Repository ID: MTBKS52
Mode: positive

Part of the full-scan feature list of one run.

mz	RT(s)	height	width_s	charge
169.974	323	1.5e1	3	-
159.963	323	1.2e1	5	-
145.956	323	7.8e0	3	-
114.970	324	1.5e1	7	-
115.967	326	1.6e1	13	-
117.959	326	7.1e0	5	-
149.029	326	6.1e0	5	-
171.995	327	1.6e1	3	-
158.009	327	1.5e1	10	-
111.985	328	2.0e1	11	-
491.109	328	9.1e0	3	-
744.229	329	1.7e1	5	-
112.017	330	3.1e1	21	-
169.983	330	1.9e1	6	-
745.210	331	4.6e1	5	-
690.206	331	3.8e1	5	-
156.976	331	1.0e1	6	-
113.019	331	7.1e0	6	-
100.510	332	1.1e1	3	-
715.190	333	1.1e1	4	-
129.960	333	6.1e0	6	-
139.018	334	1.1e1	5	-
186.962	335	4.1e1	6	-
149.949	335	8.7e0	5	-
102.093	336	2.0e1	15	-
110.020	336	2.0e1	4	-
171.154	336	7.1e0	5	-
241.892	338	1.1e1	5	-
111.521	338	8.8e0	5	-
182.200	338	6.1e0	3	-
185.983	339	7.1e0	8	-
802.221	340	3.7e1	4	-
156.009	340	5.1e0	3	-
111.984	341	2.5e1	14	-
567.178	341	2.2e1	4	-
154.999	341	3.0e1	5	-
739.199	341	1.9e1	3	-
493.136	341	9.1e0	3	-
112.961	342	1.7e1	7	-
153.126	343	5.1e0	4	-
100.507	343	1.3e1	5	-
241.888	345	1.0e1	4	-
112.018	345	2.8e1	8	-
115.971	345	2.0e1	4	-
171.993	345	1.3e1	11	-
303.893	346	8.1e0	4	-
413.049	347	1.0e1	3	-
169.975	347	1.7e1	3	-
110.020	348	2.1e1	9	-
143.964	348	9.1e0	7	-
186.957	349	4.1e1	6	-
139.995	349	1.7e1	2	-
158.007	349	1.4e1	10	-
117.965	350	6.3e0	4	-
236.946	351	7.1e0	5	-
223.992	351	7.1e0	5	-
112.961	354	1.4e1	6	-
121.031	354	9.4e0	4	-
358.147	356	1.4e1	3	-
110.023	356	2.5e1	4	-
130.011	356	7.1e0	4	-
303.888	356	7.1e0	4	-
113.017	357	8.1e0	8	-
111.521	357	1.2e1	6	-
156.967	358	1.3e1	3	-
117.960	358	1.0e1	6	-
115.967	358	2.3e1	8	-
102.094	358	2.0e1	5	-
145.924	359	1.1e1	5	-
159.964	360	1.5e1	7	-
169.986	361	1.7e1	4	-
110.020	362	1.8e1	6	-
699.188	362	2.1e1	5	-
171.995	362	1.8e1	7	-
100.509	362	1.4e1	11	-
112.959	362	1.4e1	4	-
143.960	362	9.1e0	8	-
158.001	363	1.5e1	14	-
126.959	363	7.1e0	6	-
659.208	364	4.6e1	3	-
124.963	364	5.2e0	4	-
114.971	364	1.8e1	12	-
110.015	365	1.8e1	5	-
138.976	365	7.1e0	4	-
690.217	366	2.3e1	5	-
149.957	366	1.1e1	6	-
176.969	366	5.5e0	3	-
1464.106	367	5.1e0	3	-
110.022	367	1.9e1	4	-
117.935	367	7.9e0	4	-
139.026	367	7.1e0	5	-
689.210	368	4.9e1	5	-
153.008	368	5.1e0	5	-
630.136	369	6.3e0	5	-
186.961	369	4.5e1	7	-
151.950	369	7.1e0	3	-
137.992	370	6.1e0	8	-
158.003	371	1.5e1	8	-
102.012	371	7.7e0	7	-
111.982	372	2.7e1	10	-
